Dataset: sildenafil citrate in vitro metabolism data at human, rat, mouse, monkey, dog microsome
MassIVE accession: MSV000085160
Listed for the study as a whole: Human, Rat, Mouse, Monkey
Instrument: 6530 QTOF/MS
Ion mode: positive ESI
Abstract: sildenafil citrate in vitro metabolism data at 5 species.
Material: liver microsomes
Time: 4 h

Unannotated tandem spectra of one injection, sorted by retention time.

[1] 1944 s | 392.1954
# MINOR
101.046,112.904,198.919,248.940,200.893,167.082,206.936,195.149
# MAJOR
296.938,190.075,115.038,170.088,254.894,145.023,225.119,275.164,193.995,256.909,146.971,197.086
# DOMINANT
100.048,217.123

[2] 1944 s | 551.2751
# TRACE
474.062,547.383,220.210,378.774,231.273,297.007,345.074
# MINOR
357.058,430.861,184.132,205.078,368.050,394.240,187.100,440.832,397.100,347.195
# MAJOR
336.183,179.996,301.898
# DOMINANT
139.079,100.047

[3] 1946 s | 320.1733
# TRACE
182.937,129.958,161.063,147.859,314.075,217.050,192.797,225.158,272.898,111.028,140.958,136.988,100.123
# MINOR
177.912,285.070,128.944,256.871,133.078,130.075,158.905
# MAJOR
184.889
# DOMINANT
100.049

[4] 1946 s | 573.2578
# TRACE
501.234,502.245,271.113,255.120,337.169,137.057,479.014,269.875,122.033,257.095,348.820,323.153,272.109,344.142,324.975,217.118,153.054,537.224,367.218,273.764
# MINOR
343.143
# DOMINANT
573.255

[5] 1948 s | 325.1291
# MINOR
193.883,161.099,123.106,186.913,169.877,132.074,163.064,170.863,222.874,127.872,294.231,114.989
# MAJOR
184.895,116.017,220.917,139.914,139.081,196.920,125.924,146.932,140.920
# DOMINANT
202.914

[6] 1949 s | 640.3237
# TRACE
101.049,234.121,583.247,263.945,563.374,512.905,227.083,183.053,255.161,116.927,334.876,265.707,306.127,515.927,262.826,553.177
# MINOR
136.071,395.075,169.044
# DOMINANT
100.050

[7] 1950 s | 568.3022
# TRACE
292.982,113.061,371.052,237.107,288.025,189.042,238.160,448.810,143.069,320.829,392.952,261.148,326.017,132.056
# MINOR
101.049,109.062
# DOMINANT
100.048

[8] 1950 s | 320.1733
# MINOR
141.907,101.932,133.061,237.988,125.060,132.919,146.991,121.063,244.047,114.949,187.036,107.090,161.061,179.036
# MAJOR
154.962,144.915,130.954,262.885,102.939,142.966,158.038
# DOMINANT
100.047

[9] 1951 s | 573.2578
# TRACE
502.237,271.122,175.152,485.189,261.123,115.074,249.130,123.042,404.820,239.086,253.103,344.147,497.772,217.092,320.824,345.135,529.212,326.141,570.072
# MINOR
343.138,501.231
# DOMINANT
573.255

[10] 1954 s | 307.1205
# MINOR
128.944,137.057,103.057,157.028,203.029,202.070,190.064,144.914,149.018,231.060,119.044
# MAJOR
118.042,202.029,146.042,189.052,145.070,218.050,174.030,103.965,116.973
# DOMINANT
161.058,217.056

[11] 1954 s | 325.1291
# MINOR
146.956,170.019,185.000,138.961,262.889,184.894,237.997,165.910,123.084,109.049,154.982
# MAJOR
100.053,166.959,127.877,140.911,193.880,181.024,177.880,112.042,108.957
# DOMINANT
202.909,220.919

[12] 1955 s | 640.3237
# MINOR
221.130,217.086,172.077,204.992,561.382,343.362,212.130,244.017,605.268,389.847,467.206,177.058,167.076,628.472,190.899,124.050
# MAJOR
136.061,371.168,522.726,103.040,375.062
# DOMINANT
100.048

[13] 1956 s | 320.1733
# TRACE
266.847,220.892,188.910,160.967,145.077,172.866,262.891,220.949,142.948,185.000
# MINOR
202.910,204.934,172.942,102.093,121.048,140.961,142.907,229.041,261.271,111.024
# MAJOR
101.045
# DOMINANT
100.049

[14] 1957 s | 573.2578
# TRACE
485.202,502.243,199.033,123.041,325.123,253.125,107.090,457.181,529.238,261.139,413.191,156.089,262.952,272.119,414.683,139.069,302.108,276.954
# MINOR
501.236,344.137
# MAJOR
343.139
# DOMINANT
573.257

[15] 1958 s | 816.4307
# TRACE
239.137,713.785,726.309,629.210,625.278,656.000,101.057,335.138,274.904,231.160,102.137,144.072,569.655,696.611,714.388,669.835,749.342
# MINOR
143.068,257.162,117.059,187.094
# DOMINANT
100.048

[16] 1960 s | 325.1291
# MINOR
105.072,171.863,209.880,262.882,175.889,179.118,165.039
# MAJOR
307.100,104.953,178.885,176.882,159.120,109.063,143.086,171.111,142.077,170.861,131.018
# DOMINANT
144.936,220.915,204.953,202.911

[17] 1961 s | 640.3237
# TRACE
583.259,563.361
# MINOR
270.962,455.230,361.993,467.787,573.279,432.987,125.053,562.678,322.117,128.071,143.074,532.728,332.894,235.141,125.085,532.902
# MAJOR
136.060,281.134,574.248
# DOMINANT
100.045

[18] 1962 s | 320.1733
# TRACE
192.989,242.890,152.069,117.014
# MINOR
153.916,110.071,149.062,121.067,114.917,110.984,167.024,159.901,131.879,143.996,159.023,131.085,198.930,161.057,119.022,118.039
# MAJOR
125.061
# DOMINANT
100.047

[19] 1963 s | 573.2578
# TRACE
253.108,502.227,271.123,413.810,309.164,161.135,344.147,371.161,461.251,195.034,161.096,136.990,369.143,325.131,485.195,555.212,363.699,569.997,513.839
# MINOR
501.235,343.136
# DOMINANT
573.256

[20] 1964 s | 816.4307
# TRACE
369.831,117.061,661.781,759.306,275.141,231.121,235.094,132.077,470.903,390.119,320.210,385.667,129.114,762.620,684.376
# MINOR
161.075,101.048,662.703,624.085,416.192
# MAJOR
143.073
# DOMINANT
100.049

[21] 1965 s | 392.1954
# TRACE
209.934,279.027,102.977,308.896,176.079,354.131,244.933
# MINOR
286.896,260.904,117.068,219.819,187.838,270.923,204.952,273.124,233.049
# MAJOR
242.889,156.009,140.909,216.936
# DOMINANT
100.045,158.010

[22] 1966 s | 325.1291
# MINOR
170.863,155.879,234.039,219.879,176.956,223.113,184.967,140.911,318.258,116.971,163.023,250.987,237.913
# MAJOR
122.959,174.960,120.999,145.094,171.856,131.002,262.883
# DOMINANT
220.918,202.907

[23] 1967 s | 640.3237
# TRACE
551.229,211.083,588.767,439.803,101.065,353.218,446.749,195.098
# MINOR
330.991,331.837,408.822,206.103,153.037,257.139,420.925,198.094,213.127,369.181,185.042,460.819
# MAJOR
136.060
# DOMINANT
100.046

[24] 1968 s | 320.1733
# MINOR
123.942,160.955,140.919,202.900,230.054,116.944,184.901,178.078,110.980,186.918,101.040,131.996,124.941,163.074,270.812
# MAJOR
204.807,196.968,130.960,115.892,118.971,208.936
# DOMINANT
100.044

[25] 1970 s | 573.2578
# TRACE
271.118,344.142,502.249,325.134,457.204,484.924,120.076,337.134,195.108,501.758,303.196,485.225,104.053,437.764,330.901,224.100,478.868,449.403,258.957
# MINOR
343.140,501.236
# DOMINANT
573.254

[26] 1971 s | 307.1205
# TRACE
162.062,219.059,130.035,204.034,161.131,135.888,129.045,190.057,202.905,127.949
# MINOR
133.062,146.035,118.042,174.028,134.007,202.065,166.075,105.069
# MAJOR
161.059,202.024,189.051
# DOMINANT
217.053

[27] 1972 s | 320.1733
# TRACE
168.083,216.931,133.090,242.740,110.964,107.005,264.839,317.064,196.960,104.963,199.191,263.154
# MINOR
161.065,200.929,114.962,130.956,147.121,143.996,105.037
# MAJOR
168.905,119.051
# DOMINANT
100.045

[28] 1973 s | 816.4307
# TRACE
611.314,251.158,107.049,136.084,525.296,231.130,561.838,100.110,144.067,452.247,259.308,671.340,583.227,171.017,784.592,403.213,679.135,696.931,494.657
# MINOR
143.069,101.050
# DOMINANT
100.049

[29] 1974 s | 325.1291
# TRACE
119.085,161.114,108.036,145.029,151.874,133.031
# MINOR
264.805,105.070,138.966,115.017,144.945,156.183,138.914,162.953
# MAJOR
155.871,150.930,172.932,102.999,184.895,202.913,196.961
# DOMINANT
132.886

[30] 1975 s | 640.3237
# MINOR
159.086,137.059,459.030,143.074,236.963,271.275,140.070,237.106,413.244,101.043,589.445,267.121,322.756,524.240,223.120,349.095,328.126,136.055,513.214
# MAJOR
573.252,365.188
# DOMINANT
100.046

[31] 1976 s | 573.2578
# TRACE
253.105,344.143,517.132,271.107,352.204,529.309,374.800,529.235,503.222,434.846,301.078,502.245,295.157,457.198,505.315,230.119,517.207,247.030,425.318
# MINOR
343.141,501.234
# DOMINANT
573.260

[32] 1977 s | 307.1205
# TRACE
135.127
# MINOR
103.052,118.043,149.019,180.942,101.929,162.056,204.029,188.050,210.922,134.070,144.910,203.029,134.001,180.038,105.071
# MAJOR
161.058,202.029,146.035,133.067,189.051
# DOMINANT
217.051

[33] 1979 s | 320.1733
# MINOR
162.912,100.927,181.901,196.962,182.901,179.930,114.984,120.946,202.902,217.853
# MAJOR
133.076,101.045,100.047,199.106,184.897,140.957,120.975,118.936,119.047,152.983
# DOMINANT
228.045,193.905

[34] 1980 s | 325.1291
# MINOR
115.055,202.903,184.904,177.892,124.994,178.908,102.093,180.925,136.909,137.050,139.987,209.876,181.058,219.888,146.931,192.945,193.077,122.057
# MAJOR
214.057,178.956,171.860
# DOMINANT
220.919

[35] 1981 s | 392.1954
# TRACE
238.894,132.119,270.207,182.217,258.774
# MINOR
123.082,279.120,256.898,161.039,158.964,184.895,119.084,119.034,196.938,202.880,184.930
# MAJOR
256.846,260.901,197.850,292.824
# DOMINANT
100.048,194.996

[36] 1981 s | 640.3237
# MINOR
561.353,237.105,330.067,171.065,145.044,622.255,253.107,512.088
# MAJOR
137.064,464.755,136.065,143.069,296.102,447.894,101.043,385.792,361.164,265.091,421.901
# DOMINANT
323.201,100.046,130.159

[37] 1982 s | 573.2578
# TRACE
271.113,344.139,289.131,505.221,502.239,286.918,374.809,113.057,326.122,364.007,327.126,457.192,354.984,278.882,111.042,473.502,185.118,413.197,485.204
# MINOR
343.135,501.235
# DOMINANT
573.259

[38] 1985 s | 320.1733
# TRACE
125.055,121.071,138.914,217.047,207.924,103.943,139.151,100.101,144.912,187.934,144.932,126.093
# MINOR
140.951,201.064,176.916,178.960,218.926,142.953,189.063,128.063
# MAJOR
132.082
# DOMINANT
100.048

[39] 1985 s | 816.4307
# TRACE
794.412,408.182,737.411,567.297,555.887,183.150,667.260,117.057,609.854,187.105,145.089,522.080,101.970,665.861,767.700
# MINOR
117.093,261.134,101.046,777.899
# MAJOR
180.188
# DOMINANT
100.047,143.069

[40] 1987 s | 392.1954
# MINOR
208.981,213.820,191.085,157.018,292.849,302.056,199.057,246.883,243.898,198.951,182.981
# MAJOR
159.073,218.098,103.038,169.922,157.899,245.014,260.909,354.237,192.858
# DOMINANT
119.007,100.047

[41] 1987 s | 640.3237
# TRACE
243.180,370.830,187.099,355.195,384.189,233.113,227.133
# MINOR
583.140,121.065,211.146,410.721,300.171,541.293,136.063,389.115,325.128,333.205,599.311
# MAJOR
137.058,133.083
# DOMINANT
100.046,573.231

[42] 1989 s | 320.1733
# TRACE
132.116
# MINOR
168.900,113.048,103.022,179.952,108.957,149.059,276.160,195.041
# MAJOR
231.927,164.933,105.070,172.857,118.980,144.914,177.055,153.953
# DOMINANT
115.045,197.909,101.054,100.054,131.979

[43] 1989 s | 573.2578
# TRACE
501.232,271.114,344.143,502.232,321.900,295.829,364.088,325.134,133.088,272.132,196.122,485.204,221.111,255.130,486.183,155.113,125.078,121.033,343.367,326.131
# MAJOR
343.138
# DOMINANT
573.256

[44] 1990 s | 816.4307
# TRACE
162.087,389.169,227.099,390.156,214.084,469.225,229.144,556.815
# MINOR
133.085,129.106,440.191,143.070,188.101,348.170,113.061,200.139,249.128,215.092,738.484,305.074
# MAJOR
100.073
# DOMINANT
100.047

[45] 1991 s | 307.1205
# TRACE
202.917,133.997,218.053,177.061,214.053,241.050,106.007,148.047,133.971
# MINOR
118.042,146.037,131.051,120.030,105.969,156.954,162.926,133.059,162.060
# MAJOR
202.026,189.057,161.059
# DOMINANT
217.051

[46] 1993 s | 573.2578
# TRACE
271.119,344.143,502.239,197.112,108.081,326.135,344.775,414.173,235.135,503.235,197.080,209.086,314.934,321.155,485.196,240.117,253.094,345.149,541.215
# MINOR
501.235
# MAJOR
343.140
# DOMINANT
573.258

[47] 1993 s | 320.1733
# MINOR
145.065,193.057,122.982,113.974,179.056,156.957,263.155,106.024,128.063,217.045
# MAJOR
189.051,158.096,203.140,122.957,139.063,191.093,202.040,141.964,100.046,182.900,244.941
# DOMINANT
133.099

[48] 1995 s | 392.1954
# MINOR
277.989,232.915,259.059,189.848,249.023,111.906,278.040,215.124,214.939,369.956,117.079,117.099,280.033
# MAJOR
161.100,115.011,182.966,257.093,127.052,157.096,109.104
# DOMINANT
242.929,232.867

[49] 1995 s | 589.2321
# MINOR
295.143,242.157
# MAJOR
325.177,519.239,129.106,204.108,238.109,310.170,212.064,455.233,353.202,255.117,533.188,461.215,391.734,285.191,380.150,338.169,110.074
# DOMINANT
193.119,186.129,223.151

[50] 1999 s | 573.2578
# TRACE
344.148,502.251,485.213,325.131,253.115,272.123,197.105,345.146,101.045,503.243,210.095,165.087,289.137
# MINOR
271.124
# MAJOR
501.245
# DOMINANT
343.145

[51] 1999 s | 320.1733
# TRACE
143.090,199.112,231.990,133.830,304.144,188.046,245.054,193.106,222.102,149.063,218.821
# MINOR
158.966,145.100,129.038,177.053,217.021,154.059,160.060,107.092,159.125,217.051
# DOMINANT
100.050

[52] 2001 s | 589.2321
# MAJOR
589.226,325.121,223.150,145.063,123.085,140.075,279.073,573.275,125.083,122.066,130.155,181.097,195.085,184.156,104.052,414.083,469.980,284.118,373.220,121.105,128.079
# DOMINANT
113.062

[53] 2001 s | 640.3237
# TRACE
283.257,538.358,227.076,235.114,605.290,160.093,103.057,240.127,155.160,211.088,129.098,191.122,317.107,221.073,173.072
# MINOR
573.266,143.081,120.083,101.047,250.150,133.082
# DOMINANT
100.048

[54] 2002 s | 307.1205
# TRACE
134.073,102.043,158.044,203.030,115.057,173.065,145.066
# MINOR
218.055,103.054,174.033,134.002,105.073,229.048,162.061,147.039
# MAJOR
146.037,189.056,118.042,133.065
# DOMINANT
217.051,202.027,161.060

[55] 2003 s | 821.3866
# TRACE
591.270,343.131,120.084,749.359,136.078,501.241,129.101,733.343,225.120,226.123,131.070,448.270,355.143,446.215,796.417,228.110,101.072,302.145,507.176,639.338,458.137
# DOMINANT
821.385

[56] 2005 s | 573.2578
# TRACE
344.145,502.237,485.201,271.117,325.128,503.240,253.107,345.143,413.181,115.079,289.134,272.122,254.105
# MINOR
501.236
# MAJOR
343.139
# DOMINANT
573.257

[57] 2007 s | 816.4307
# TRACE
347.176,117.055,187.095,115.082,235.121,144.072,283.117,130.064,100.131,419.152,117.102,454.093,273.127,171.060,145.084,500.953,557.189,455.843,131.071
# MINOR
143.070,101.049
# DOMINANT
100.048

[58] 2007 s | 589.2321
# MAJOR
254.077,423.149,123.078,161.138,137.055,227.102,293.199,427.087,113.102,196.127,289.152,393.126
# DOMINANT
123.038,184.072,175.109,519.264,325.121,182.146,151.082,173.076,309.279,273.131

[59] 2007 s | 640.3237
# TRACE
187.016,269.164,337.146,109.061,496.141,173.122,145.080,181.048,515.286,490.234,583.219,293.103,111.043,409.164,179.103,595.266,153.054,545.203,562.358,432.197
# MAJOR
573.249
# DOMINANT
100.048

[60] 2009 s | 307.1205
# TRACE
203.030,105.069,103.055,160.051,115.057,106.005,119.045,145.061,147.041,145.031,129.033
# MINOR
174.033,134.000,218.054,162.069
# MAJOR
202.027,161.059,118.041,146.038,189.055,133.065
# DOMINANT
217.052

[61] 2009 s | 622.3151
# TRACE
197.079,269.098,325.125,173.128,133.103,237.133,401.178,323.000,215.141,256.128,151.075,213.081,270.106,117.106,163.035,425.192,225.076,119.089
# MINOR
100.049,126.063,143.068
# DOMINANT
125.061

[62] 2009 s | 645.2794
# TRACE
575.260,326.126,501.230,344.148,173.133,485.206,243.209,287.166,320.230,367.166,100.046,415.168,177.091,339.123,345.143,113.060,251.141
# MINOR
574.256
# MAJOR
573.259,343.141,325.127
# DOMINANT
645.278

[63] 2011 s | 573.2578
# TRACE
344.143,271.118,502.239,485.204,253.104,325.131,345.146,503.240,289.128,486.208,100.049
# MINOR
343.139,501.234
# DOMINANT
573.258
